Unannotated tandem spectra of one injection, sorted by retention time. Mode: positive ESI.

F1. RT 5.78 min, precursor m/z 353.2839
small [0-25%]: [99.0619	111.0614	113.0759	125.1401	127.0918	167.0362	167.1320	213.1432	230.1424	251.0960	265.1398	271.2477	296.2819	306.1529	313.2859	331.2987	335.1088	349.3136	351.1479	351.2019	351.2707]
large [25-100%]: [353.2829]

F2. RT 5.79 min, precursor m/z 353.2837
small [0-25%]: [77.0056	93.0385	97.1000	111.1006	147.0793	149.0571	149.0992	230.1349	278.3266	285.0128	312.2675	331.2957	331.9182	332.3043	351.1311	351.1716	351.2888]
large [25-100%]: [353.2820]

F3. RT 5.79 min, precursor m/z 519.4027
small [0-25%]: [237.1448	240.1667	517.3867]
large [25-100%]: [239.1611	303.2285	519.4040]

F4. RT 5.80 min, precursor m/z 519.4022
small [0-25%]: [240.1635	303.2306	321.2397	517.3894]
large [25-100%]: [239.1609	519.4000]

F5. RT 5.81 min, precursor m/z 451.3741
small [0-25%]: [83.0816	97.0977	153.1344	187.9410	247.0600	269.9459	283.1074	287.8145	305.2328	306.1696	312.8446	319.1513	319.7392	339.1025	347.1518	404.7090	405.3359	406.3767	407.3451	431.3524	433.3216]
large [25-100%]: [451.3782]

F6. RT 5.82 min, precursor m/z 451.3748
small [0-25%]: [85.1035	179.1047	188.1508	189.1619	191.0634	226.9504	238.1470	263.2425	279.1843	284.8128	317.3028	318.7872	344.0101	347.2118	355.8138	356.7122	359.2488	396.1400	433.3879	449.3586	449.4589]
large [25-100%]: [451.3794]

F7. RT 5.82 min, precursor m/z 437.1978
small [0-25%]: [77.0399	82.9410	175.1479	179.0009	193.0452	194.0116	210.8392	222.9742	264.2773	282.1046	293.1022	315.1564	321.2735	359.0786	384.7411	391.2042	395.2163	416.3462	421.1659	435.2988	435.3423]
large [25-100%]: [437.1942]

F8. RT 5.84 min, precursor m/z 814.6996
small [0-25%]: [219.8996	326.8009	355.0771	416.7088	427.1730	438.1770	473.2812	475.1909	493.3100	499.5803	520.9807	569.4235	633.1302	737.0580	781.3801]
large [25-100%]: [184.0732]

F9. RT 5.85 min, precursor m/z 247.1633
small [0-25%]: [125.0840	177.9086	189.1152	206.1383	207.1447	230.0421	230.1533	247.1663]
large [25-100%]: [124.0862]

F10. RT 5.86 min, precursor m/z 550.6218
small [0-25%]: [141.0855	141.9758	199.0641	209.0072	214.0692	232.0178	309.1362	336.9832	341.0007	343.7765	371.2806	376.0470	377.8234	379.0410	405.2964	407.3315	469.0126	529.1175	531.3763	532.4529	547.4974]
large [25-100%]: [550.6295]

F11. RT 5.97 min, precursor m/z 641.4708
small [0-25%]: [90.9731	140.9002	252.1281	274.1049	319.2841	321.3170	339.1875	341.2043	342.7427	351.1694	359.2158	363.2383	401.2355	419.4215	458.0535	513.9150	602.4857	624.4790	628.3848	639.4583]
large [25-100%]: [361.2336	641.4670]

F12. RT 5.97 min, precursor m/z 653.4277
small [0-25%]: [107.9658	121.1012	189.0041	257.0420	301.0946	333.0522	337.1567	342.7664	352.1936	353.1575	374.1673	376.1781	399.2311	411.1968	413.1805	526.9940	614.5250	651.4038	653.4346]
large [25-100%]: [373.1852	391.1953	393.1902]

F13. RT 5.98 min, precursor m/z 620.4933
small [0-25%]: [167.9977	170.9695	248.9135	267.9335	290.9248	329.9611	331.9555	337.2333	340.2532	351.9578	393.9746	413.9706	415.9689	475.9907	477.9874	541.0107	558.0075	617.4771	618.4832]
large [25-100%]: [339.2499	540.0029	620.4971]

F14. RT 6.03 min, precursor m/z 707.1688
small [0-25%]: [208.8874	208.9118	250.7321	266.8631	268.9910	306.8229	356.0629	357.0604	372.1055	373.1042	373.8023	374.0931	380.1994	382.7777	447.1154	521.1350	603.5376	625.7426	641.4964	692.0601	704.4125]
large [25-100%]: [707.1688]

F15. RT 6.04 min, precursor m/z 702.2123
small [0-25%]: [224.0646	282.9477	359.0177	360.0358	431.0752	664.4586]
large [25-100%]: [223.0659	225.0442	281.0486	297.0792	341.0170	355.0684	356.0703	357.0660	371.1009	372.1048	373.0963	429.0874	445.1207	447.1264	559.5173	667.1938]

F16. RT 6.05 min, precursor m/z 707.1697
small [0-25%]: [223.0753	285.0045	297.0839	338.9164	355.0691	356.0618	357.0694	371.1000	373.1013	413.8918	430.0915	439.1850	445.0673	445.1162	446.1181	447.1235	473.7205	480.7539	566.6288	602.9669	669.1700]
large [25-100%]: [707.1693]

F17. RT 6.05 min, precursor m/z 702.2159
small [0-25%]: [154.9357	225.0393	299.0650	338.1096	361.0345	373.1004	429.0893	430.0959	471.1995	503.1047	559.4800	559.5137]
large [25-100%]: [281.0494	341.0240	355.0714	356.0726	359.0274	371.1027	372.0997	415.0474	445.1313	446.1223]

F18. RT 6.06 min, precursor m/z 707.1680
small [0-25%]: [200.8599	205.1980	223.0633	228.9108	283.0546	286.0105	297.0880	356.0687	357.0683	371.0959	372.1059	373.0948	374.0852	427.0107	446.1199	463.7315	534.7781	551.3292	616.9121	641.4744	681.4630]
large [25-100%]: [707.1704]

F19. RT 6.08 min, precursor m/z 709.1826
small [0-25%]: [90.9786	151.0415	190.9043	324.9606	336.2512	362.2334	371.8524	392.1924	393.2616	407.7400	430.8745	435.3310	448.7533	464.8024	466.7899	483.0096	520.3749	540.3152	567.0933	664.6183	668.9631]
large [25-100%]: [707.1688]

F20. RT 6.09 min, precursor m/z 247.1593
small [0-25%]: [83.0599	125.0889	180.0583	199.9839	206.1387	207.1400]
large [25-100%]: [124.0871]

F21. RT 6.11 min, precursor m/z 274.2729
large [25-100%]: [86.0582	112.9541	121.9583	168.8647	256.2641]

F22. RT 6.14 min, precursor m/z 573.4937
small [0-25%]: [99.0771	173.1523	184.8882	207.1767	208.8929	250.0299	251.1260	281.9470	283.0986	310.0692	336.0246	342.7657	345.6955	356.0577	406.3408	422.7141	510.9505	529.3681	570.3250	571.5032]
large [25-100%]: [91.9932	573.4987]

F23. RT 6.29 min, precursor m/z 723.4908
small [0-25%]: [495.2729	496.2632	551.3296	552.3301	607.3831	608.4163	663.4520	664.4508	687.4536]
large [25-100%]: [685.4329	686.4402]

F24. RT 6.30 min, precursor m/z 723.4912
small [0-25%]: [439.2061	495.2652	607.3901	663.4506	664.4567	687.4460]
large [25-100%]: [685.4352	686.4407]

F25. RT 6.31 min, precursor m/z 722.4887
small [0-25%]: [439.2008	495.2726	551.3334	552.3322	607.3876	608.4014	663.4517	664.4611	686.4408]
large [25-100%]: [685.4364]

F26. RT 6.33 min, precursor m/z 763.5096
small [0-25%]: [102.0750	189.9396	223.0542	254.8220	256.8205	258.8115	268.9890	308.8171	334.9631	358.1802	362.9722	382.8878	392.7399	413.7769	475.1364	487.0699	600.9434	629.2805	654.3383	663.4640	760.5843]
large [25-100%]: [101.0710]

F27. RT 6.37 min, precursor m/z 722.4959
small [0-25%]: [384.7436	495.2664	496.2570	551.3303	607.3937	608.3931	609.4023	664.4576	665.4437]
large [25-100%]: [663.4575	685.4366	686.4406]

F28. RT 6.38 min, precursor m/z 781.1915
small [0-25%]: [82.9417	195.1014	223.0585	281.0706	299.0571	341.0206	342.7771	355.0756	355.8620	356.0672	357.0683	371.1177	372.1033	373.1099	406.3680	429.0922	447.1249	506.1055	664.4579	679.5660	760.4478]
large [25-100%]: [781.1899]

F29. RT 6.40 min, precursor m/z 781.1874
small [0-25%]: [207.0254	223.0639	281.0443	284.0513	285.0105	288.9465	299.0741	355.0733	356.0607	357.0721	371.1015	372.0972	373.0995	374.0987	431.0894	477.7412	503.1069	506.1039	664.4641	777.6569	779.3495]
large [25-100%]: [781.1878]

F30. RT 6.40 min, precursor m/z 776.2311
small [0-25%]: [167.0570	224.0570	225.0393	302.0662	341.0138	358.0632	373.0995	503.1219	533.2903	774.5959]
large [25-100%]: [223.0612	267.0001	281.0520	299.0626	301.0571	355.0701	356.0754	371.0998	372.1151	429.0923	445.1161	520.1441]

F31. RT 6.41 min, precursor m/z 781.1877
small [0-25%]: [225.0371	227.0304	243.9076	333.0423	355.0736	356.0620	357.0699	358.0881	362.0145	371.1014	372.1040	374.0746	416.0182	431.2416	445.1264	446.1126	447.1150	520.1522	700.9120	758.9838	777.2569]
large [25-100%]: [781.1873]

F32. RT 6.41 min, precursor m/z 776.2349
small [0-25%]: [216.9179	281.0500	285.0062	299.0619	341.0122	371.0690	374.1016	431.0990	446.1230	448.1189	637.2954]
large [25-100%]: [223.0678	267.0009	282.0506	298.0829	355.0663	356.0670	359.0265	371.1041	372.1056	429.0919	445.1190]

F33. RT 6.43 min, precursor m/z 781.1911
small [0-25%]: [216.9193	281.8421	285.0063	297.0881	300.0713	338.7649	341.0124	355.0715	356.0760	357.0641	371.1042	372.1001	373.0978	383.1426	446.1304	449.1159	481.0947	494.8051	507.1159	545.3894	740.9612]
large [25-100%]: [781.1929]

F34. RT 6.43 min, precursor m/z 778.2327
small [0-25%]: [130.0398	225.0370	247.0518	297.0801	315.1001]
large [25-100%]: [223.0659	267.9955	300.0657	301.0679	301.2111	355.0713	356.0676	359.0304	371.0984	372.1000	430.0880	431.0699	438.7659	438.8191	445.1198	449.7711	739.9744]

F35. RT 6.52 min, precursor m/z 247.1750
small [0-25%]: [80.9470	114.0666	124.0585	125.0872	148.0854	189.9967	206.1391]
large [25-100%]: [124.0858]

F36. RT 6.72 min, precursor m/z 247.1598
small [0-25%]: [117.9572	124.0575	125.0843	148.0888	165.1108	177.8004	186.9700	189.0639	196.8718	206.1417]
large [25-100%]: [124.0852]

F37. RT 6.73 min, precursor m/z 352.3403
small [0-25%]: [75.0262	93.0358	101.0781	105.0729	123.0847	125.1360	129.1071	191.1063	213.1178	217.1962	226.9545	252.0744	259.2492	284.2827	297.0663	311.3073	312.6808	330.3325	331.3337]
large [25-100%]: [99.0618	329.3207	352.3358]

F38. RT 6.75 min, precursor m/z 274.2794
large [25-100%]: [80.9508	203.0820	209.0189	231.9435]

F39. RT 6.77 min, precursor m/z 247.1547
small [0-25%]: [80.9485	90.9753	107.9648	117.9584	125.0873	147.9620	161.0190	190.1117	194.8676]
large [25-100%]: [124.0876]

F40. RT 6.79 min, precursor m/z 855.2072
small [0-25%]: [224.0606	266.9952	281.0540	282.0453	297.0819	299.0588	299.0835	301.0616	356.0713	357.0697	371.1025	372.1027	373.0947	429.0903	445.1230	446.1114	448.1108	509.6816	852.2573	853.2364]
large [25-100%]: [355.0665	855.2057]

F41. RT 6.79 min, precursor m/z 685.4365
small [0-25%]: [187.0388	191.9040	203.0404	210.0536	270.9712	310.9479	350.9982	353.1333	369.1872	376.3175	382.7658	387.0441	445.1273	458.9710	474.8826	478.7966	521.3741	553.9310	605.8358	683.3735	683.5458]
large [25-100%]: [685.4337]

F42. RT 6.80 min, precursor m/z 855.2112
small [0-25%]: [167.0168	238.9489	267.0027	268.9745	297.0915	298.0836	299.0790	357.0591	358.0706	371.0997	372.0875	373.0965	414.0857	431.0941	445.1099	447.1069	475.9866	483.6993	840.8133	853.6458]
large [25-100%]: [355.0691	855.2089]

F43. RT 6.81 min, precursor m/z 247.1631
small [0-25%]: [80.9472	107.9641	125.0913	148.0880	165.9747	213.8793	235.8882	247.1643]
large [25-100%]: [124.0862]

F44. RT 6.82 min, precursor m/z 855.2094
small [0-25%]: [149.0623	191.0293	227.0347	266.9222	297.0788	299.0629	311.2615	355.0947	356.0760	357.0719	358.0759	371.1097	372.0964	373.0948	430.0931	436.9317	480.0077	521.1250	578.1122	683.9819	839.8386]
large [25-100%]: [855.2047]

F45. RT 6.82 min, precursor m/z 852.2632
large [25-100%]: [208.0375	223.0621	226.0440	248.8501	281.0556	355.0189	355.0640	356.0698	358.0596	359.0269	371.0996	372.1018	429.1053	429.8896	445.1224	452.9447	569.8960	577.1143	586.7686	617.6987	815.2160	816.2100]

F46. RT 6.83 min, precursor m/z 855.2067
small [0-25%]: [235.9163	299.0621	312.7841	317.8546	322.9009	355.0709	371.1117	372.0982	373.0919	400.7246	430.0829	431.0971	437.2046	448.1109	502.6898	548.6810	596.4002	623.9736	650.8770	810.9883	818.2023]
large [25-100%]: [855.2089]

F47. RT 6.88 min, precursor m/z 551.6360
small [0-25%]: [80.9491	96.9176	132.9897	133.9901	193.0571	197.0813	225.0660	272.9635	285.0417	298.3287	298.3491	323.0104	323.1390	366.8585	381.9328	386.7733	393.7506	420.1698	465.8542	547.3276	549.4205]
large [25-100%]: [551.6328]

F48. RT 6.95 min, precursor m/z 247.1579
small [0-25%]: [80.9472	82.9454	85.0995	125.0878	148.0864	165.1121	189.1087	206.1403	222.8747	240.8790]
large [25-100%]: [124.0865]

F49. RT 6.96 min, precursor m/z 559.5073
small [0-25%]: [80.9456	158.9834	163.0047	209.0126	226.9318	232.9024	233.9103	264.8496	270.9655	282.1472	294.8590	296.8636	296.9081	330.8478	335.8195	342.9445	343.7747	351.8147	363.2062	400.7358]
large [25-100%]: [222.9779	559.5143]

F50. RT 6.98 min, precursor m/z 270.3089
large [25-100%]: [90.9737	186.2158	189.9992	212.2376	216.1774	246.7507]

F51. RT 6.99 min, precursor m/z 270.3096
large [25-100%]: [148.0892	186.2187	189.1208	256.0613	256.0853]

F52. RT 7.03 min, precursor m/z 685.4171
large [25-100%]: [80.9473	98.9209	158.9622	184.8860	206.8871	216.9208	226.9495	267.8456	274.9734	285.8149	343.2375	347.0362	392.7520	454.9411	466.7649	490.9280	491.7774	504.8273	520.9352	550.0872	606.7960	644.5707]

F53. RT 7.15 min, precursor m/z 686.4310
small [0-25%]: [80.8999	196.8701	216.9295	226.0373	300.9356	310.8881	352.9666	383.1999	432.0798	475.0348	489.0790	544.0231	549.6099	592.6974	633.0700]
large [25-100%]: [180.9558	211.0944	348.8267	490.7662	570.3851	683.9889	686.4339]

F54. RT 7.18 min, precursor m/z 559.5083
small [0-25%]: [108.9881	115.9599	156.9866	200.9540	206.8995	216.9226	227.8788	242.8409	268.9926	284.9127	342.1805	347.9845	354.8802	359.0503	423.8076	448.8111	494.9118	497.3979	520.8196	535.9810	557.4625]
large [25-100%]: [559.5106]

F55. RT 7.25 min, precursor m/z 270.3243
large [25-100%]: [80.9484	90.9780	133.9625]

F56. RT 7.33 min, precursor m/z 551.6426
small [0-25%]: [129.9894	158.0287	192.9604	198.8603	290.9739	345.0587	351.3943	547.5228]
large [25-100%]: [134.9989	180.8890	181.0977	216.9217	218.9227	244.8372	263.8265	298.3441	313.8404	336.4005	409.0972	429.2582	432.6641	548.6138]

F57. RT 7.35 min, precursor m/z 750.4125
small [0-25%]: [139.9703	149.0978	213.0362	225.1296	252.8701	253.0684	299.0241	302.8019	312.2185	315.0538	343.7700	413.8803	415.0375	487.1847	517.9666	637.2866	709.9212	712.3787]
large [25-100%]: [693.3489	709.3778	710.3875	711.3813]

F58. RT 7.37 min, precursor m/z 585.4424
large [25-100%]: [80.9472	130.0841	191.8898	205.0490	249.0167	268.8773	283.8334	308.2997	329.0962	334.8219	352.8129	361.0353	363.0218	378.9312	387.0045	390.0070	400.7475	410.4313	429.7622	450.8399	520.8215	566.2767]

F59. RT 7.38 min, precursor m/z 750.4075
small [0-25%]: [123.0719	147.1102	169.0989	226.9468	254.8224	314.9707	331.1416	344.9834	421.1606	431.1476	455.1406	471.1449	472.1521	487.1779	640.2736	693.3569	694.3378	695.3322	712.3849]
large [25-100%]: [709.3800	710.3857	711.3814]

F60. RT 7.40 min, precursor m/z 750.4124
small [0-25%]: [138.9044	173.1281	207.9672	216.9233	226.9477	228.9594	253.0891	272.9696	313.9131	383.1906	387.2105	487.1822	489.1718	693.3568	694.3636	695.3523	710.4351	747.4586]
large [25-100%]: [709.3799	710.3763	711.3770	712.3704]

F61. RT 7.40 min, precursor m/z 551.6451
small [0-25%]: [299.3354	381.9569	437.8745]
large [25-100%]: [94.0675	162.9903	178.9451	218.9198	250.9145	255.0606	270.8461	271.1660	298.3507	300.3524	344.8611	348.2305	363.7993	396.8600	438.7918	488.2039	494.2802	537.7240	549.7020]

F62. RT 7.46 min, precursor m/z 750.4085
small [0-25%]: [136.0457	216.9220	218.9214	226.9435	227.9314	275.8580	323.9835	331.1483	487.1986	546.8369	576.7480	615.8260	653.3198	693.3547	694.3531	710.4487	713.3735]
large [25-100%]: [695.3510	709.3861	710.3806	711.3826	712.3781]

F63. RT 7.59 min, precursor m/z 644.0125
small [0-25%]: [159.9696	214.9134	216.8846	242.8576	251.8924	286.8860	290.7906	302.0259	395.8438	404.7773	440.7686	475.6928	492.7564	499.7535	523.7590	533.6359	542.7267	551.7242	582.1842	593.6578	641.3503]
large [25-100%]: [644.0168]

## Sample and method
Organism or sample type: Homo sapiens
Acquired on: maXis
Preparation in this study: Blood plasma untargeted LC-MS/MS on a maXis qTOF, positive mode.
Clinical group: after antibiotics
Method: LC-MS/MS positive mode maXis
Time: 120 min after dosing
Treatment: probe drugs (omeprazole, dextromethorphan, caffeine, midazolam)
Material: blood plasma
Dataset: INN - Drug Metabolism Blood
Keywords: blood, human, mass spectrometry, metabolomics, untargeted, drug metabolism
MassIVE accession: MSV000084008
